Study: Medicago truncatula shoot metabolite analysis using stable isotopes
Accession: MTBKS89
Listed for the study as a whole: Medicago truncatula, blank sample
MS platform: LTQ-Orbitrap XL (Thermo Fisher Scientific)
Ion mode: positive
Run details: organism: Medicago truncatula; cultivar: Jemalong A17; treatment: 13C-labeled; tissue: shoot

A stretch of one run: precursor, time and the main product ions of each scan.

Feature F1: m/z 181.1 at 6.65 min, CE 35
+++ above 33% of base peak: [137.0]
++ 8-33%: [61.9]
+ below 8%: [164.2 163.1]

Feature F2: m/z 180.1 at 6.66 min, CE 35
+++ above 33% of base peak: [136.0 137.0]
++ 8-33%: [62.0 163.1 61.0 162.2]
+ below 8%: [120.1 134.1]

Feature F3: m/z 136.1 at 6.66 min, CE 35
+++ above 33% of base peak: [89.0 90.0]
++ 8-33%: [119.0]
+ below 8%: [117.9]

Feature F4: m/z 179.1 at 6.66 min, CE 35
+++ above 33% of base peak: [135.1 136.1 161.2 162.3 61.0]
++ 8-33%: [133.1 62.0 132.1 119.2 134.4]

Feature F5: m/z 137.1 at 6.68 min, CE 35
+++ above 33% of base peak: [90.0]
++ 8-33%: [89.1 120.0 119.0]
+ below 8%: [91.1 62.1]

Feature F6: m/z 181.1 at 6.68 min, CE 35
+++ above 33% of base peak: [137.0]
++ 8-33%: [62.0 164.1]
+ below 8%: [163.2 121.1]

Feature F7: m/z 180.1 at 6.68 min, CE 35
+++ above 33% of base peak: [136.0 137.0]
++ 8-33%: [62.0 61.0 163.1 162.1]
+ below 8%: [120.0 134.2]

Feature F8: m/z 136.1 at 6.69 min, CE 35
+++ above 33% of base peak: [89.0 90.0]
++ 8-33%: [119.0]
+ below 8%: [118.0]

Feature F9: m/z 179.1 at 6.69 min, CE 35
+++ above 33% of base peak: [135.0 161.1 136.1 162.1 61.0]
++ 8-33%: [62.0 133.1 151.2 119.1 132.1]

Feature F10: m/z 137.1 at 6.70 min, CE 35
+++ above 33% of base peak: [90.0]
++ 8-33%: [89.1 120.1 119.0]
+ below 8%: [91.0 61.9]

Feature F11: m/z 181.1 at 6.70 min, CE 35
+++ above 33% of base peak: [137.0]
++ 8-33%: [61.9 164.1]
+ below 8%: [163.0 61.0 121.1]

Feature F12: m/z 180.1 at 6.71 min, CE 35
+++ above 33% of base peak: [136.0 137.0]
++ 8-33%: [62.1 163.1 61.0 162.1]
+ below 8%: [134.1 120.1]

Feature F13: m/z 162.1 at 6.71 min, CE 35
+++ above 33% of base peak: [118.0 119.0]
++ 8-33%: [62.1]
+ below 8%: [60.9 115.1]

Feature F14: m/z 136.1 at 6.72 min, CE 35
+++ above 33% of base peak: [89.0 90.0]
++ 8-33%: [119.0]
+ below 8%: [117.9]

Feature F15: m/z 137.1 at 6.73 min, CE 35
+++ above 33% of base peak: [90.0]
++ 8-33%: [89.0 120.1 119.0]
+ below 8%: [91.0 62.0]

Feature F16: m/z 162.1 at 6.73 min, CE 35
+++ above 33% of base peak: [118.0 119.0]
++ 8-33%: [62.0]
+ below 8%: [61.0 115.1 144.2]

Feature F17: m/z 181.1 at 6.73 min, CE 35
+++ above 33% of base peak: [137.0]
++ 8-33%: [62.0 164.1 163.2]
+ below 8%: [61.1 121.1 135.1]

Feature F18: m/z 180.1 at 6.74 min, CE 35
+++ above 33% of base peak: [136.0 137.0]
++ 8-33%: [163.2 62.0 162.1 61.0]
+ below 8%: [120.1 134.2]

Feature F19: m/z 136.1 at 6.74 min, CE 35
+++ above 33% of base peak: [89.1 90.0]
++ 8-33%: [119.0]
+ below 8%: [117.9]

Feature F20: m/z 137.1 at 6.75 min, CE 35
+++ above 33% of base peak: [90.0]
++ 8-33%: [89.0 120.0]
+ below 8%: [119.0 91.0]

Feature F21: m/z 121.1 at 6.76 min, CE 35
+++ above 33% of base peak: [74.0]

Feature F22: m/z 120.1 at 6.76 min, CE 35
+++ above 33% of base peak: [73.0]
++ 8-33%: [74.0]

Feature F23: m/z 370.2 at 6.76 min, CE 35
+++ above 33% of base peak: [335.1 353.0]
++ 8-33%: [334.3 352.3 299.0 317.1]
+ below 8%: [285.7 268.1 185.2 203.1]

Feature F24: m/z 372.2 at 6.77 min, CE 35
+++ above 33% of base peak: [288.3 337.0 355.1 354.3 289.3]
++ 8-33%: [336.0 279.9 206.1 318.9 301.1]

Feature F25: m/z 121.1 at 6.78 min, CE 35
+++ above 33% of base peak: [74.0 73.0]
+ below 8%: [62.0]

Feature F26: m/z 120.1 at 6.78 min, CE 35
+++ above 33% of base peak: [73.0]
++ 8-33%: [74.0]

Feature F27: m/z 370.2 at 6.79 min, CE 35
+++ above 33% of base peak: [334.8 353.0]
++ 8-33%: [352.4 299.2 317.0]
+ below 8%: [285.7 298.5 268.0]

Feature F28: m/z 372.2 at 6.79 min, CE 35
+++ above 33% of base peak: [288.5 337.0 354.9]
++ 8-33%: [289.2 354.0 336.1 287.6 279.0 279.8 301.1]

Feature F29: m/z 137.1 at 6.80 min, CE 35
+++ above 33% of base peak: [90.0]
+ below 8%: [120.1 119.0 76.1]

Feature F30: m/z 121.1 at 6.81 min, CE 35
+++ above 33% of base peak: [74.0 73.0]
+ below 8%: [62.1 61.0]

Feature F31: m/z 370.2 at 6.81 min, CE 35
+++ above 33% of base peak: [335.0 353.0]
++ 8-33%: [352.4 334.2 299.0 317.0]
+ below 8%: [285.8 185.2 203.1 316.4]

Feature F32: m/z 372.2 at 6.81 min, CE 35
+++ above 33% of base peak: [288.9 288.0 337.1 355.0 279.3 336.4]
++ 8-33%: [354.3 301.0 319.1 204.4]

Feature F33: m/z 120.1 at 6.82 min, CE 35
+++ above 33% of base peak: [72.9]
++ 8-33%: [74.0]

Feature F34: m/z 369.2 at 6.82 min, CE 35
+++ above 33% of base peak: [334.0 352.0]
++ 8-33%: [351.3 298.1 285.0 332.9 316.1]
+ below 8%: [315.5 287.3 277.3]

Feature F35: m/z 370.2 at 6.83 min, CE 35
+++ above 33% of base peak: [334.9 353.0 333.9 351.9]
++ 8-33%: [299.0 317.1 298.0]
+ below 8%: [316.1 286.2 351.0]

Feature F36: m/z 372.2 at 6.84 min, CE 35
+++ above 33% of base peak: [288.8 288.0 355.0 337.0]
++ 8-33%: [336.3 354.0 279.9 278.9 301.1 205.2]

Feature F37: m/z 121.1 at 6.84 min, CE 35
+++ above 33% of base peak: [74.0]

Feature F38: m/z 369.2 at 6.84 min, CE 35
+++ above 33% of base peak: [334.1 351.9]
++ 8-33%: [333.4 351.2 298.2 316.0]
+ below 8%: [267.0 284.7 285.8 167.0]

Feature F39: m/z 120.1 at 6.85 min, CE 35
+++ above 33% of base peak: [73.0]
++ 8-33%: [74.0]
+ below 8%: [90.0 102.0]

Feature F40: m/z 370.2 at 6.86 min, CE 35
+++ above 33% of base peak: [335.0 334.2 353.0 352.2]
++ 8-33%: [351.5 299.1 316.9 333.4 298.1]
+ below 8%: [315.8]

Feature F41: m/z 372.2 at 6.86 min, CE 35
+++ above 33% of base peak: [288.9 337.0 287.9 355.0]
++ 8-33%: [336.1 279.3 354.2 301.1 318.9 280.2]

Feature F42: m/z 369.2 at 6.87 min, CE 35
+++ above 33% of base peak: [334.1 352.1 351.5]
++ 8-33%: [333.3 298.0 315.7]
+ below 8%: [267.0 286.0 150.1 285.1]

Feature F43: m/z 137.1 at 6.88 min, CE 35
+++ above 33% of base peak: [90.0]
++ 8-33%: [75.9 119.0 105.1 120.0]
+ below 8%: [77.1 113.5]

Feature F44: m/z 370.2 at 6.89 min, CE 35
+++ above 33% of base peak: [334.9 352.9 352.0 334.1]
++ 8-33%: [333.5 299.1 298.2 317.0 316.2 351.3]

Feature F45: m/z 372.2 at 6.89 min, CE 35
+++ above 33% of base peak: [288.4 336.9 354.8]
++ 8-33%: [289.3 287.5 279.8 279.0 301.0 335.8 206.1]

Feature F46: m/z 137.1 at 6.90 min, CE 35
+++ above 33% of base peak: [90.0]
++ 8-33%: [75.9 119.0 105.1]
+ below 8%: [119.9 77.1 113.5]

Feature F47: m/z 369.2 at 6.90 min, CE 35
+++ above 33% of base peak: [351.7 334.0]
++ 8-33%: [333.4 298.1 316.0]
+ below 8%: [284.7 202.3 185.2 267.0]

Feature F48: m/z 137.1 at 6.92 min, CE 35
+++ above 33% of base peak: [90.0]
++ 8-33%: [89.0 77.0 120.0 76.0 119.0]
+ below 8%: [106.0 91.0 105.0 113.4]

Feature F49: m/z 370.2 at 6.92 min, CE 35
+++ above 33% of base peak: [334.8 353.0]
++ 8-33%: [299.1 352.3 317.1]
+ below 8%: [285.8 268.1 351.5]

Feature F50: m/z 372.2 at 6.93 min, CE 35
+++ above 33% of base peak: [337.0 288.5 355.0 336.1 354.1]
++ 8-33%: [206.1 207.2 287.5 289.3 259.1]

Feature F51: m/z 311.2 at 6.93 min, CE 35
+++ above 33% of base peak: [294.0 301.9]
++ 8-33%: [293.3 127.1 228.4 227.2]
+ below 8%: [292.5 126.0 218.3 144.2]

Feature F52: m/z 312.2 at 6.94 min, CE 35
+++ above 33% of base peak: [295.0]
++ 8-33%: [302.6 127.0 294.3 228.6 303.2 229.3 176.1 293.4]
+ below 8%: [249.4]

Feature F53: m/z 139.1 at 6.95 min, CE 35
+++ above 33% of base peak: [139.1 121.0]
++ 8-33%: [92.1 94.9 93.1]
+ below 8%: [118.0 90.0 126.7 121.9 111.2]

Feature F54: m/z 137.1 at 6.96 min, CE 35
+++ above 33% of base peak: [90.0]
+ below 8%: [120.0 119.0 76.0]

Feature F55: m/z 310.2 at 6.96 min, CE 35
+++ above 33% of base peak: [294.9]
++ 8-33%: [294.1 127.1 302.7 303.4]
+ below 8%: [228.1 229.0 265.9 176.2 177.1]

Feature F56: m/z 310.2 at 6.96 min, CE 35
+++ above 33% of base peak: [293.8 301.9]
++ 8-33%: [127.1]
+ below 8%: [292.5 226.9 265.1 126.0 218.5 177.3 228.0]

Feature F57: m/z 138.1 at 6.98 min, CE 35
+++ above 33% of base peak: [90.0 138.1]
++ 8-33%: [120.1 119.0]
+ below 8%: [92.2 91.1 77.1 76.1]

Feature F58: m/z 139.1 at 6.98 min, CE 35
+++ above 33% of base peak: [139.1]
++ 8-33%: [93.1 121.1 95.2]
+ below 8%: [122.1 92.0 94.5 81.0 72.9 96.0]

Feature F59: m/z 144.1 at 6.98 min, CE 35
+++ above 33% of base peak: [99.1 97.1 126.1 98.1]
++ 8-33%: [134.9 144.2 85.1 123.2 116.3 100.2]

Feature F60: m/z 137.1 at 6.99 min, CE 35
+++ above 33% of base peak: [90.0]
+ below 8%: [120.1 118.9]

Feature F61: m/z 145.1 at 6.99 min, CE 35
+++ above 33% of base peak: [100.0 127.1 98.1 128.2]
++ 8-33%: [124.4 99.0 117.1 133.1 59.0 144.9]

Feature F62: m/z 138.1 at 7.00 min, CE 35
+++ above 33% of base peak: [138.1 90.0]
++ 8-33%: [120.0 92.0]
+ below 8%: [95.1 93.0 77.1 93.9 119.0 118.3]

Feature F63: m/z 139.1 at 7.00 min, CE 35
+++ above 33% of base peak: [139.0 93.0]
++ 8-33%: [94.9 121.2]
+ below 8%: [96.0 94.1]

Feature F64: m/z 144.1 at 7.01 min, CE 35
+++ above 33% of base peak: [126.1 97.1 99.0 98.1 134.8 144.0]
++ 8-33%: [84.4 100.0 127.1 88.0]

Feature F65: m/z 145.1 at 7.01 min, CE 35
+++ above 33% of base peak: [100.1 98.0 145.0 127.0]
++ 8-33%: [101.1 99.1 116.1 97.0]
+ below 8%: [55.9 74.0]

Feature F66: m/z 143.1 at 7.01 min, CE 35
+++ above 33% of base peak: [97.0 125.0 101.9 98.1]
++ 8-33%: [143.1 99.0 96.0 114.0 113.1 126.2]

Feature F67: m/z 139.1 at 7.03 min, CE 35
+++ above 33% of base peak: [139.1]
++ 8-33%: [121.1 95.1 93.1]
+ below 8%: [127.0 121.9 111.2 91.7 78.0]

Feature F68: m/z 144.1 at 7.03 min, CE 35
+++ above 33% of base peak: [97.0 126.1 99.1 98.1]
++ 8-33%: [144.1 115.1 85.0 100.0]
+ below 8%: [87.1 121.7]

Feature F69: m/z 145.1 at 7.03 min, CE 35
+++ above 33% of base peak: [127.0 100.1 98.0 145.2]
++ 8-33%: [100.9 99.0 117.0 128.1 82.9 131.1]

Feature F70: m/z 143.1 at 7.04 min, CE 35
+++ above 33% of base peak: [125.0 97.1 101.9 98.2 96.2 115.0]
++ 8-33%: [143.2 99.1 100.1 101.2]

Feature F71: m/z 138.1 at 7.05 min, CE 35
+++ above 33% of base peak: [138.0 90.0]
++ 8-33%: [94.1 92.1 119.6 95.1 77.0]
+ below 8%: [121.1 91.1 78.1]

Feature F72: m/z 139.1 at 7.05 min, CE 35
+++ above 33% of base peak: [139.1 95.1]
++ 8-33%: [121.1]
+ below 8%: [93.0 103.1 78.2 83.2]

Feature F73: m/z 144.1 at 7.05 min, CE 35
+++ above 33% of base peak: [98.2 126.1 99.1 97.1]
++ 8-33%: [116.0 72.1 144.1 100.2 127.0 84.1]

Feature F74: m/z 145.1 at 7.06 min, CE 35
+++ above 33% of base peak: [100.1 127.2 98.1 99.0]
++ 8-33%: [117.1 122.5 74.0 115.8 109.0 113.8]

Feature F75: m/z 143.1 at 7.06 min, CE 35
+++ above 33% of base peak: [97.1 125.0 102.0 98.1]
++ 8-33%: [100.9 96.0 99.1 115.2 143.1 126.2]

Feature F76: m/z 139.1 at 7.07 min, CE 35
+++ above 33% of base peak: [139.0 95.2]
++ 8-33%: [93.1 121.2]
+ below 8%: [92.0 78.2 77.1 118.2 111.0 57.0]

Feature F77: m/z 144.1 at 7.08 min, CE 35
+++ above 33% of base peak: [97.9 126.0 99.0 97.0 84.7]
++ 8-33%: [127.1 100.0 115.5 120.0 72.0]

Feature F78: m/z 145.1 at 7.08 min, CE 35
+++ above 33% of base peak: [127.1 100.1 98.2 99.2]
++ 8-33%: [145.1 117.1 116.0 101.0 102.2 103.1]

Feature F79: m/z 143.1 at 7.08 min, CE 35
+++ above 33% of base peak: [97.0 125.1 102.0 101.3]
++ 8-33%: [98.1 96.1 99.1 107.2]
+ below 8%: [143.2 115.0]

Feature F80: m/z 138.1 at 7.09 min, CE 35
+++ above 33% of base peak: [90.0 138.1]
++ 8-33%: [120.1]
+ below 8%: [95.2 76.9 76.0 121.1 90.7 102.0 62.0]

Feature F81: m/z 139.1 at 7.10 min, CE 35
+++ above 33% of base peak: [139.1]
++ 8-33%: [95.1 121.1 93.1 122.0]
+ below 8%: [92.5 89.9 76.8 118.0 111.3]

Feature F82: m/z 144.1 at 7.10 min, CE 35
+++ above 33% of base peak: [97.8 126.1 99.1]
++ 8-33%: [85.0 84.0 102.0 127.2 100.1 115.1 122.8]

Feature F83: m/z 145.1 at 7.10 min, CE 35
+++ above 33% of base peak: [127.0 98.1 99.1 100.0 117.1]
++ 8-33%: [101.1 145.2 103.0 133.8 124.5]

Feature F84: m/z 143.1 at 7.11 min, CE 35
+++ above 33% of base peak: [97.1 125.1 102.0]
++ 8-33%: [101.1 98.1 99.2 96.0 115.0 126.1 133.5]

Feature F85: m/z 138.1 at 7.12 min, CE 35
+++ above 33% of base peak: [90.1]
++ 8-33%: [138.2 119.9 91.0]
+ below 8%: [119.0 121.1 81.1 122.1]

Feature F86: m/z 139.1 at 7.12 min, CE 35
+++ above 33% of base peak: [139.2 121.1]
++ 8-33%: [122.1 93.0 126.9 95.1 92.2 90.0 97.0]
+ below 8%: [111.1]

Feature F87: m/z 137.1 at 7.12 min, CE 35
+++ above 33% of base peak: [89.9]
+ below 8%: [120.1 118.9]

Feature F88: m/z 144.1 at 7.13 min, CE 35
+++ above 33% of base peak: [98.0]
++ 8-33%: [126.1 116.1 84.9 84.1 97.0 115.1 99.1 102.1]
+ below 8%: [134.6]

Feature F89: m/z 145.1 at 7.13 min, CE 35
+++ above 33% of base peak: [127.1 128.2 117.0 99.1 116.0]
++ 8-33%: [98.1 100.1 101.1 124.5 85.1]

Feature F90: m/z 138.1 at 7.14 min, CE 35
+++ above 33% of base peak: [90.0]
++ 8-33%: [138.1 120.0 91.1]
+ below 8%: [119.1 126.4 121.0 95.0]

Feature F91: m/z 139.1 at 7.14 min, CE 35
+++ above 33% of base peak: [139.0 122.0 121.1 126.8 118.0 95.0]
++ 8-33%: [93.0 92.1 90.1 129.7]

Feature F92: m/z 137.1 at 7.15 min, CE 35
+++ above 33% of base peak: [90.0]
+ below 8%: [120.0 118.9]

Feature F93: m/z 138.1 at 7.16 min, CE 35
+++ above 33% of base peak: [90.1]
++ 8-33%: [120.0 138.0]
+ below 8%: [126.3 91.1 121.1 119.0 117.3 122.2 118.1]

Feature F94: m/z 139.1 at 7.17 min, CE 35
+++ above 33% of base peak: [122.1 139.1 121.1 118.0 126.9]
++ 8-33%: [95.1 92.1 93.0 90.0 111.0]

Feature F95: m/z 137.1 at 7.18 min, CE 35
+++ above 33% of base peak: [90.0]
+ below 8%: [120.0 119.0]

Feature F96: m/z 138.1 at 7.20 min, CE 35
+++ above 33% of base peak: [120.0 138.1 126.5 91.0 117.6 75.0]
++ 8-33%: [77.0 121.1 116.9 106.1]

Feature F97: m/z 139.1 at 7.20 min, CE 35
+++ above 33% of base peak: [122.1 121.0 126.9 139.1 118.0]
++ 8-33%: [92.1 93.0 95.0 89.9 110.9]

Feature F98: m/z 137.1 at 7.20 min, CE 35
+++ above 33% of base peak: [90.0]
+ below 8%: [120.0 118.9 91.0]

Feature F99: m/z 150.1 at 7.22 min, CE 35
+++ above 33% of base peak: [88.0 132.1 103.1]
++ 8-33%: [102.0 59.9 89.0 105.0 101.0 61.1 133.1]

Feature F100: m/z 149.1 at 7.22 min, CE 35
+++ above 33% of base peak: [87.0 87.9 131.1 102.1 60.1]
++ 8-33%: [89.1 105.0 132.1 104.1 120.1]
